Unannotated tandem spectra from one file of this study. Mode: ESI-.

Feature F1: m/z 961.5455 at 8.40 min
[78.9587, 4]
[96.9600, 26]
[121.8328, 4]
[136.9447, 4]
[152.9959, 5]
[241.0127, 25]
[241.0759, 4]
[281.2477, 31]
[283.2653, 38]
[419.2579, 8]
[489.4555, 4]
[581.3155, 5]
[863.5745, 100]
[880.6327, 6]

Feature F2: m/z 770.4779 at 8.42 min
[78.9588, 4]
[96.9697, 3]
[107.0859, 2]
[147.0936, 2]
[187.7802, 2]
[227.2018, 30]
[253.2172, 100]
[281.2485, 15]
[375.2303, 3]
[436.2838, 5]
[672.5005, 25]

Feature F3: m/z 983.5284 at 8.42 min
[78.9586, 6]
[152.9956, 6]
[241.0121, 20]
[281.2487, 23]
[283.2649, 32]
[297.0364, 4]
[419.2587, 6]
[475.4648, 4]
[542.3199, 4]
[564.8184, 4]
[581.3049, 5]
[608.4036, 4]
[614.0934, 4]
[863.5696, 100]

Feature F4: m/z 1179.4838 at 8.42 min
[237.0635, 5]
[252.8444, 5]
[266.0704, 6]
[283.2655, 6]
[304.1224, 5]
[628.2208, 6]
[863.5687, 100]
[1052.8322, 6]

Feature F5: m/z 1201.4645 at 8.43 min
[91.0079, 5]
[241.0104, 6]
[268.3272, 6]
[281.2477, 6]
[283.2643, 7]
[286.0480, 5]
[348.8129, 5]
[581.3085, 8]
[863.5695, 100]

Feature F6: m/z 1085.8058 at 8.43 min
[78.9589, 7]
[144.9544, 4]
[152.9963, 6]
[281.2487, 55]
[283.2649, 48]
[297.9315, 4]
[426.1292, 5]
[446.3925, 4]
[463.2467, 54]
[1030.6732, 5]
[1085.8069, 100]

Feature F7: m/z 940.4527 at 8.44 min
[78.9587, 8]
[87.8680, 4]
[96.9697, 35]
[152.0222, 3]
[190.9362, 3]
[198.9191, 8]
[216.9283, 6]
[218.2407, 4]
[303.2334, 100]
[361.3798, 4]
[589.5673, 5]
[722.5165, 44]
[842.4732, 19]

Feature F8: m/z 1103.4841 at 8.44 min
[96.9693, 18]
[146.0198, 10]
[241.0130, 12]
[268.9232, 10]
[281.2473, 14]
[283.2644, 37]
[415.9419, 10]
[448.7619, 10]
[542.9792, 11]
[625.2313, 11]
[766.4727, 10]
[832.9946, 11]
[863.5687, 100]
[1051.5166, 12]

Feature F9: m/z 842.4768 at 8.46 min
[78.9589, 11]
[82.0489, 6]
[96.9696, 40]
[259.2456, 8]
[279.2340, 9]
[281.2516, 8]
[293.2495, 8]
[303.2330, 100]
[436.2811, 9]
[589.4317, 7]
[711.0124, 7]
[722.5153, 30]

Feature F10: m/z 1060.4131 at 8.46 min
[85.0666, 17]
[87.9031, 19]
[95.9289, 19]
[96.9699, 24]
[198.9197, 32]
[216.9294, 38]
[303.2332, 100]
[412.8702, 19]
[515.1815, 20]
[722.5157, 69]
[842.4755, 26]
[864.5714, 75]
[898.8235, 26]
[989.3266, 26]

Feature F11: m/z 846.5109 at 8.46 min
[96.9701, 4]
[98.1261, 5]
[133.8371, 5]
[140.0119, 6]
[285.2599, 8]
[303.2332, 51]
[305.2469, 7]
[329.2488, 100]
[436.2826, 11]
[748.5296, 66]
[751.9402, 6]
[792.2672, 5]

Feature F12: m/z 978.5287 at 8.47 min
[78.9588, 26]
[87.8681, 2]
[96.9696, 100]
[128.9676, 2]
[176.9360, 20]
[194.9469, 5]
[324.0086, 3]
[457.8345, 2]
[535.5820, 3]
[744.7643, 3]
[905.2476, 3]

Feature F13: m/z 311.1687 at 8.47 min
[89.1178, 1]
[152.0530, 1]
[183.0120, 2]
[191.1234, 1]
[311.1691, 100]

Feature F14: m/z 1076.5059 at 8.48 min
[78.9587, 38]
[96.9696, 100]
[176.9357, 22]
[194.9464, 24]
[316.6644, 2]
[326.2227, 2]
[880.5535, 12]
[910.1736, 2]

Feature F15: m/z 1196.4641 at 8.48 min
[92.1037, 5]
[96.9697, 36]
[176.9363, 10]
[179.9881, 5]
[198.9184, 54]
[211.2637, 6]
[216.9285, 100]
[314.9049, 8]
[421.9624, 5]
[447.5074, 6]
[650.9449, 6]

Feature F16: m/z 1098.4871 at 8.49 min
[78.9587, 19]
[89.9855, 4]
[96.9696, 46]
[198.9180, 60]
[216.9285, 100]
[520.3237, 5]
[684.7205, 5]

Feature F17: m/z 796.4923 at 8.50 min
[69.9048, 3]
[84.0504, 3]
[98.9701, 4]
[117.9700, 4]
[181.9883, 3]
[253.2176, 100]
[281.2496, 6]
[281.3052, 4]
[462.2987, 6]
[593.5038, 4]
[618.3522, 4]
[670.8404, 4]
[698.5123, 20]

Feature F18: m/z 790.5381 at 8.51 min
[159.9367, 12]
[253.2163, 19]
[254.8551, 14]
[267.2317, 15]
[281.2469, 100]
[293.8142, 16]
[303.2340, 19]
[329.2474, 75]

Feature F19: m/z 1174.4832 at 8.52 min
[96.9695, 100]
[176.9354, 19]
[178.9994, 13]
[186.9742, 12]
[194.9456, 37]
[218.8034, 14]
[226.1609, 13]
[765.0429, 15]
[880.5518, 48]

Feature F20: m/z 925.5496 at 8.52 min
[78.9587, 21]
[96.9696, 100]
[176.9357, 4]
[194.9463, 4]
[427.3277, 3]
[613.5723, 3]
[715.5771, 5]
[824.6716, 3]
[827.5704, 16]

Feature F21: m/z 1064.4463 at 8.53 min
[78.9585, 20]
[96.9696, 40]
[198.9183, 26]
[216.9286, 34]
[303.2335, 98]
[377.8685, 19]
[519.9762, 19]
[571.3514, 19]
[575.5604, 20]
[717.5593, 22]
[748.5302, 81]
[868.4944, 100]
[1034.3420, 24]

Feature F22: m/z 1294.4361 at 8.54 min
[96.9695, 25]
[107.8863, 13]
[150.8761, 13]
[198.9181, 64]
[216.9282, 100]
[258.9716, 14]
[268.3358, 14]
[282.0338, 14]
[314.9082, 16]
[348.9179, 13]
[429.2581, 13]
[531.9410, 14]
[536.4249, 15]
[806.8095, 15]

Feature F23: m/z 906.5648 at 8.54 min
[78.9588, 31]
[96.9696, 100]
[141.9452, 2]
[216.0343, 2]
[325.7310, 2]
[424.9930, 2]
[466.5060, 2]
[564.3792, 2]
[905.0444, 2]

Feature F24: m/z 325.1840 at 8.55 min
[95.9668, 1]
[180.7860, 1]
[183.0127, 1]
[190.8402, 1]
[192.8422, 1]
[325.1847, 100]

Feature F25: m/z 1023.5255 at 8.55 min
[78.9588, 34]
[96.9696, 100]
[176.9362, 8]
[192.9924, 5]
[194.9468, 10]
[263.8355, 5]
[302.1351, 5]
[427.0272, 5]
[629.3185, 6]
[689.2764, 6]
[715.5801, 23]
[827.5698, 45]
[846.6171, 6]

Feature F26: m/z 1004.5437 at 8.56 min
[72.0566, 2]
[78.9587, 38]
[96.9696, 100]
[173.8265, 3]
[176.9366, 12]
[194.9469, 11]
[225.1793, 3]
[305.2502, 4]
[331.3376, 3]

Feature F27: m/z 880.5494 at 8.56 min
[78.9587, 30]
[96.9696, 100]
[125.8388, 3]
[239.8902, 2]
[250.8063, 3]
[281.2486, 5]
[305.2506, 3]
[331.2645, 14]
[350.9995, 2]
[356.7320, 2]
[441.7927, 2]
[543.6916, 3]
[658.4898, 3]
[702.9040, 3]

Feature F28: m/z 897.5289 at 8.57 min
[69.0374, 4]
[75.0654, 4]
[96.9601, 7]
[111.0984, 5]
[146.1089, 5]
[283.2629, 33]
[305.2491, 100]
[614.6624, 5]
[799.5547, 67]

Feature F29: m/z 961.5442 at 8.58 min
[77.9346, 8]
[78.9589, 10]
[96.9600, 20]
[96.9694, 12]
[116.9377, 9]
[126.8566, 14]
[127.9318, 9]
[241.0118, 18]
[281.2482, 18]
[283.1561, 10]
[283.2639, 13]
[863.5664, 100]

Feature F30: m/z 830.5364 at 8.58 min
[78.9587, 27]
[96.9696, 100]
[255.2326, 7]
[305.2495, 4]
[306.2523, 4]

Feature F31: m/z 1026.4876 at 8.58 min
[78.9587, 29]
[96.9696, 100]
[176.9361, 19]
[194.9466, 21]
[198.9172, 3]
[216.9289, 3]
[540.2650, 2]
[830.5345, 15]

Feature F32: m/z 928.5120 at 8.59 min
[78.9587, 22]
[96.9696, 100]
[176.9363, 15]
[194.9464, 13]
[830.5378, 2]

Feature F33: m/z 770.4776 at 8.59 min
[78.9588, 2]
[253.2174, 100]
[418.2736, 3]
[436.2838, 9]
[672.5004, 21]

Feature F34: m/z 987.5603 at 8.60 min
[78.9585, 9]
[96.9601, 21]
[152.9962, 10]
[223.0015, 5]
[241.0119, 21]
[283.2652, 41]
[297.0389, 3]
[307.2650, 31]
[419.2554, 15]
[536.3146, 3]
[542.2173, 3]
[581.3095, 4]
[755.3971, 3]
[889.5847, 100]

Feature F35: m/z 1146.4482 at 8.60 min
[90.8759, 4]
[96.9697, 31]
[194.9462, 6]
[198.9184, 61]
[216.9288, 100]
[260.2968, 5]
[314.9033, 10]
[331.6565, 5]
[649.1938, 6]
[804.3989, 5]

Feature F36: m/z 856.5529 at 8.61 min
[78.9588, 29]
[96.9696, 100]
[255.2323, 2]
[281.2485, 4]
[305.2477, 5]
[306.2522, 4]

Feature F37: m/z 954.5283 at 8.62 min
[78.9588, 28]
[96.9696, 100]
[176.9360, 16]
[194.9466, 13]

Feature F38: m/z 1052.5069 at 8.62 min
[78.9588, 39]
[96.9696, 100]
[176.9361, 26]
[194.9467, 23]
[856.5526, 18]

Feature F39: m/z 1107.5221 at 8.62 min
[129.9958, 3]
[238.0819, 3]
[241.0116, 18]
[283.2641, 15]
[304.8691, 3]
[307.2640, 18]
[382.7375, 4]
[419.2545, 7]
[500.0700, 4]
[581.3159, 5]
[705.7073, 6]
[889.5839, 100]
[896.2976, 4]
[1021.7941, 4]

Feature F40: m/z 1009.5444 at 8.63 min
[91.0289, 6]
[152.9953, 7]
[170.9113, 6]
[213.1981, 6]
[224.1226, 8]
[241.0122, 13]
[283.2647, 30]
[307.2638, 28]
[327.7155, 7]
[396.4182, 7]
[470.1432, 8]
[889.5837, 100]

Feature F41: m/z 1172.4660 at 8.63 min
[90.9890, 3]
[96.9697, 39]
[176.9362, 5]
[194.9478, 3]
[197.9884, 2]
[198.9184, 61]
[216.9286, 100]
[248.1522, 3]
[249.2634, 2]
[296.8958, 5]
[314.9056, 17]
[1063.1232, 3]

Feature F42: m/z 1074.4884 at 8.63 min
[78.9588, 23]
[96.9696, 49]
[103.1386, 2]
[176.9361, 8]
[194.9467, 2]
[198.9180, 61]
[216.9286, 100]
[296.8961, 2]
[314.9062, 3]
[351.1171, 2]

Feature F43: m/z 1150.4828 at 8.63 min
[96.9696, 100]
[104.0007, 4]
[133.1780, 4]
[176.9364, 21]
[194.9462, 47]
[218.8392, 4]
[235.0967, 5]
[350.8238, 4]
[455.9464, 5]
[460.3247, 5]
[472.9278, 4]
[603.4564, 5]
[856.5447, 33]

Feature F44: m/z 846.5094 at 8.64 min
[145.8215, 12]
[283.2674, 14]
[303.2326, 100]
[312.2282, 18]
[376.0280, 15]
[409.1133, 13]
[462.2980, 20]
[748.5301, 20]

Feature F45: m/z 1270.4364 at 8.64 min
[90.9524, 7]
[96.9695, 33]
[140.8840, 5]
[176.9361, 10]
[179.0842, 5]
[198.9185, 49]
[216.9280, 100]
[314.9037, 13]
[378.4268, 7]
[878.0784, 7]
[1158.7311, 8]

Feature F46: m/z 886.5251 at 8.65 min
[78.9587, 23]
[96.9598, 3]
[96.9694, 3]
[152.9958, 41]
[281.2490, 35]
[283.2644, 100]
[417.2386, 4]
[419.2570, 39]
[437.2677, 15]
[510.5679, 3]
[685.9423, 3]
[701.5168, 54]
[702.5190, 4]
[788.5477, 21]

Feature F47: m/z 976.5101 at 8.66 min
[78.9588, 38]
[86.9594, 4]
[96.9696, 100]
[155.0674, 4]
[159.9713, 4]
[198.9180, 80]
[216.9284, 71]
[326.2441, 5]
[513.2781, 5]
[807.7209, 4]

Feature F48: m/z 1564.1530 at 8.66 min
[255.2331, 43]
[281.2487, 100]
[480.3089, 7]
[744.5573, 89]

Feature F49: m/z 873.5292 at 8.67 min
[96.9600, 3]
[112.9858, 10]
[152.9962, 8]
[281.2489, 100]
[282.2519, 2]
[283.2646, 34]
[309.2807, 3]
[511.3042, 2]
[775.5533, 45]
[776.5493, 3]

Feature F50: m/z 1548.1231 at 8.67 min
[152.9957, 38]
[281.2489, 48]
[282.2523, 6]
[283.2646, 100]
[284.2671, 24]
[417.2361, 5]
[419.2569, 59]
[420.2598, 9]
[437.2674, 11]
[633.3106, 6]
[701.5098, 68]
[702.5211, 64]
[788.5478, 43]
[789.5533, 46]

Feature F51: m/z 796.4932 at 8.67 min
[88.1169, 3]
[253.2174, 68]
[253.2413, 4]
[255.2336, 5]
[279.2332, 100]
[281.2493, 24]
[345.0077, 3]
[375.2312, 4]
[436.2812, 5]
[462.3025, 4]
[640.5723, 3]
[698.5179, 34]
[699.5104, 3]
[744.5610, 4]

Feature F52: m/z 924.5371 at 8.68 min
[78.9586, 19]
[87.8716, 3]
[96.9696, 100]
[149.0369, 2]
[164.9572, 66]
[197.7943, 2]
[290.0837, 3]
[465.7990, 2]
[777.8469, 3]

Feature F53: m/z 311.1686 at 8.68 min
[62.9637, 1]
[149.0972, 2]
[160.8393, 2]
[183.0123, 2]
[288.2342, 2]
[311.1690, 100]

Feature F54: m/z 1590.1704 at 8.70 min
[227.1487, 2]
[255.2333, 6]
[262.9929, 3]
[281.2202, 4]
[281.2490, 100]
[744.5568, 36]
[770.5704, 39]
[865.3392, 3]
[1193.7826, 4]

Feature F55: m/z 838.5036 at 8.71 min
[140.0116, 3]
[255.2333, 29]
[305.2488, 100]
[452.2781, 4]
[740.5242, 20]
[834.3018, 2]

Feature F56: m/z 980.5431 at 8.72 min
[78.9588, 27]
[96.9697, 100]
[136.9182, 2]
[176.9365, 16]
[194.9463, 10]
[281.2485, 4]
[342.3063, 2]
[637.8768, 3]

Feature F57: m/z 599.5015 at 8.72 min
[61.9879, 100]

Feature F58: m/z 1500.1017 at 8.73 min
[110.0557, 8]
[158.0345, 8]
[255.2331, 38]
[256.2362, 10]
[305.2494, 100]
[306.2528, 35]
[317.9185, 8]
[423.2073, 10]
[525.0151, 12]
[601.7275, 8]
[642.7665, 9]
[740.5259, 14]
[741.5317, 12]
[857.7563, 9]

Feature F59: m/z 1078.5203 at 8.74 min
[78.9587, 38]
[82.0543, 3]
[96.9695, 100]
[107.9348, 2]
[176.9358, 22]
[194.9467, 17]
[207.9124, 2]
[224.0878, 2]
[282.0268, 2]
[568.8597, 3]
[702.9896, 3]
[827.5756, 3]
[882.5698, 15]
[940.3903, 3]

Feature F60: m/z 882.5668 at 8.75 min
[78.9588, 28]
[96.9696, 100]
[281.2482, 4]

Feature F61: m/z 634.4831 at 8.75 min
[78.9588, 28]
[96.9600, 35]
[96.9696, 100]

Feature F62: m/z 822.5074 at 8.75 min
[61.9877, 6]
[279.2333, 100]
[281.2485, 24]
[462.2990, 3]
[482.1958, 4]
[485.0890, 4]
[541.3278, 3]
[597.1732, 3]
[661.3650, 4]
[724.5338, 24]

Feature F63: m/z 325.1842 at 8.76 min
[64.9452, 1]
[161.0890, 1]
[183.0129, 2]
[243.1774, 1]
[325.1846, 100]

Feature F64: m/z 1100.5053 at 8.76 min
[78.9586, 30]
[96.9697, 57]
[123.8931, 4]
[198.9180, 91]
[212.0139, 4]
[216.9284, 100]
[628.0602, 6]
[753.9673, 6]

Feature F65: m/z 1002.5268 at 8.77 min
[78.9588, 34]
[86.0269, 6]
[91.0027, 8]
[96.9697, 100]
[105.0407, 8]
[198.9184, 99]
[216.9285, 85]

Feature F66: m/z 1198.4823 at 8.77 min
[96.9698, 30]
[198.9180, 54]
[208.2627, 4]
[216.9288, 100]
[271.2106, 5]
[314.9061, 17]
[544.8570, 4]
[942.8707, 5]
[989.1898, 5]
[1082.8717, 5]

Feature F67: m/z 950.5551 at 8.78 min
[73.1036, 3]
[78.9588, 30]
[96.9696, 100]
[120.0663, 4]
[164.9570, 71]
[365.8661, 5]
[383.1859, 5]
[538.5800, 5]
[913.3674, 5]

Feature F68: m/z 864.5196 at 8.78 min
[78.9587, 3]
[140.0120, 4]
[152.9962, 3]
[196.0378, 3]
[281.2487, 41]
[283.2638, 3]
[305.2489, 100]
[478.2926, 5]
[766.5420, 22]

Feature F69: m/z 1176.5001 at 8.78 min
[96.9696, 100]
[176.9359, 26]
[194.9471, 32]
[239.9111, 6]
[348.1169, 6]
[542.4647, 8]
[882.5662, 41]

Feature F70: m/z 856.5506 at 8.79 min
[78.9587, 32]
[96.9696, 100]
[255.2334, 2]
[281.2497, 4]

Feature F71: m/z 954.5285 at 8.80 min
[78.9587, 28]
[96.9696, 100]
[176.9363, 16]
[194.9471, 13]
[856.5524, 2]

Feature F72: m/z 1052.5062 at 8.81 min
[78.9587, 31]
[96.9696, 100]
[176.9362, 24]
[194.9469, 27]
[203.7770, 3]
[215.8996, 2]
[274.7865, 2]
[383.2477, 3]
[461.2849, 3]
[856.5507, 16]

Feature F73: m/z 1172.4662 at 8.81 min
[96.9697, 31]
[198.9180, 52]
[216.9286, 100]
[248.2993, 7]
[314.9052, 11]
[460.3387, 7]
[717.7303, 7]
[911.7195, 7]

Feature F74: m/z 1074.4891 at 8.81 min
[78.9585, 14]
[96.9695, 56]
[111.0798, 7]
[182.1866, 7]
[198.9183, 85]
[208.7970, 6]
[216.9290, 100]
[345.3130, 9]
[405.9371, 7]
[424.7965, 7]
[431.9267, 7]
[759.3087, 9]

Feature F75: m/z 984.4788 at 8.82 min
[78.9588, 9]
[96.9696, 33]
[198.9183, 8]
[281.2486, 38]
[302.8274, 8]
[305.2492, 100]
[419.1967, 7]
[514.1739, 7]
[571.6385, 6]
[766.5423, 60]
[796.2780, 7]
[886.5095, 24]
[921.3544, 8]
[942.9431, 7]

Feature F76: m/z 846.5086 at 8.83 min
[80.0096, 10]
[91.0389, 9]
[285.2584, 17]
[301.2173, 11]
[301.9172, 9]
[329.2494, 100]
[329.3515, 11]
[428.4431, 13]
[436.2836, 21]
[689.8976, 11]
[748.5256, 69]

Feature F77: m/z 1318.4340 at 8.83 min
[134.8511, 9]
[216.9288, 22]
[300.8666, 72]
[316.7004, 10]
[318.8765, 100]
[336.8886, 83]
[402.4779, 10]
[480.9380, 10]
[514.3742, 10]
[1050.4164, 11]
[1283.5635, 12]
[1286.8873, 13]

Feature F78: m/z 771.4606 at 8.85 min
[78.9588, 25]
[89.0825, 4]
[96.9603, 7]
[152.9961, 64]
[255.2336, 100]
[281.2490, 99]
[282.2535, 18]
[391.2269, 34]
[409.2374, 8]
[417.2414, 20]
[435.2469, 5]
[458.9594, 5]
[650.5181, 5]
[673.4811, 62]

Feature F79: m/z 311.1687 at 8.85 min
[90.9749, 1]
[104.0832, 1]
[183.0132, 2]
[195.9712, 1]
[246.1022, 1]
[295.3196, 1]
[311.1690, 100]

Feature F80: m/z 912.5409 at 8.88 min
[78.9588, 33]
[96.9696, 9]
[152.9957, 59]
[180.2159, 8]
[281.2505, 59]
[283.2645, 100]
[307.2647, 40]
[419.2561, 41]
[437.2668, 18]
[560.1053, 8]
[622.6764, 9]
[716.5255, 16]
[727.5338, 96]
[814.5643, 42]

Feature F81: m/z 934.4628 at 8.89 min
[78.9587, 12]
[96.9698, 24]
[198.9181, 13]
[255.2335, 36]
[281.2489, 100]
[283.2621, 8]
[513.5890, 3]
[716.5246, 40]
[727.5355, 3]
[836.4808, 23]
[861.4215, 3]
[876.0344, 3]
[895.4859, 3]
[916.2523, 3]

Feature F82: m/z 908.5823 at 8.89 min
[78.9587, 30]
[96.9696, 100]
[98.0909, 2]
[281.2496, 3]
[373.9503, 3]
[396.8326, 3]
[514.2139, 3]
[625.2894, 2]
[677.2880, 3]
[876.8249, 3]

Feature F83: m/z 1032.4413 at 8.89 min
[78.9587, 12]
[96.9697, 36]
[198.9183, 44]
[216.9286, 56]
[255.2334, 14]
[281.2487, 100]
[283.2660, 9]
[390.2959, 9]
[521.9663, 8]
[696.5098, 9]
[705.3928, 8]
[716.5267, 60]
[727.5259, 13]
[836.4831, 63]

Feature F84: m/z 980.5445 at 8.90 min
[78.9588, 31]
[96.9696, 100]
[176.9356, 18]
[194.9466, 10]
[600.2354, 2]
[652.0702, 2]

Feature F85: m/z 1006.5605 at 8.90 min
[78.9589, 36]
[88.0644, 4]
[96.9696, 100]
[109.0153, 6]
[176.9366, 10]
[238.8467, 5]
[324.2658, 5]
[324.7577, 6]
[498.7191, 6]
[559.4052, 5]

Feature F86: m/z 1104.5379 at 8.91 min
[78.9589, 41]
[81.0846, 7]
[96.9697, 100]
[102.0225, 8]
[176.9356, 12]
[394.7545, 8]
[396.8163, 9]
[578.1643, 10]
[1019.0359, 10]

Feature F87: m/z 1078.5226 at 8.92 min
[78.9588, 41]
[81.0619, 3]
[96.9696, 100]
[153.9933, 3]
[176.9363, 25]
[194.9467, 23]
[276.0485, 3]
[357.7046, 3]
[543.5577, 3]
[587.0082, 3]
[757.9127, 3]
[882.5634, 19]

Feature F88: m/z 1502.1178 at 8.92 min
[116.2796, 3]
[117.3742, 2]
[166.6483, 4]
[175.6850, 3]
[209.9722, 3]
[253.2176, 3]
[255.2332, 17]
[281.2487, 100]
[376.4175, 3]
[551.8853, 3]
[598.0592, 3]
[716.5269, 28]
[945.0100, 4]

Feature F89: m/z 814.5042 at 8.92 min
[78.9587, 8]
[96.9696, 3]
[140.0120, 3]
[152.9960, 14]
[255.2332, 36]
[281.2489, 100]
[282.2520, 3]
[283.2644, 27]
[307.2648, 9]
[419.2576, 9]
[437.2685, 3]
[452.2781, 3]
[716.5256, 24]
[727.5311, 9]

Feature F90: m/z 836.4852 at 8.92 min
[78.9588, 3]
[96.9697, 8]
[108.0728, 2]
[140.0120, 2]
[183.1096, 2]
[253.2194, 3]
[255.2338, 32]
[281.2491, 100]
[366.9222, 2]
[452.2756, 3]
[513.2418, 3]
[688.6164, 2]
[716.5270, 24]
[836.4858, 4]

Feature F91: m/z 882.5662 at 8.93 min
[78.9588, 27]
[96.9696, 100]

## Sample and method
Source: Homo sapiens
Instrument: Thermo Q Exactive Orbitrap
Study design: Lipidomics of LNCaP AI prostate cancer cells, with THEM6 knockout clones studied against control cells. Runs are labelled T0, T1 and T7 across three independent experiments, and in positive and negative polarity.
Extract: butanol-methanol (1:1)
Strain: LNCaP AI
Material: LNCaP AI cells
Method: negative polarity, reversed-phase C18
Run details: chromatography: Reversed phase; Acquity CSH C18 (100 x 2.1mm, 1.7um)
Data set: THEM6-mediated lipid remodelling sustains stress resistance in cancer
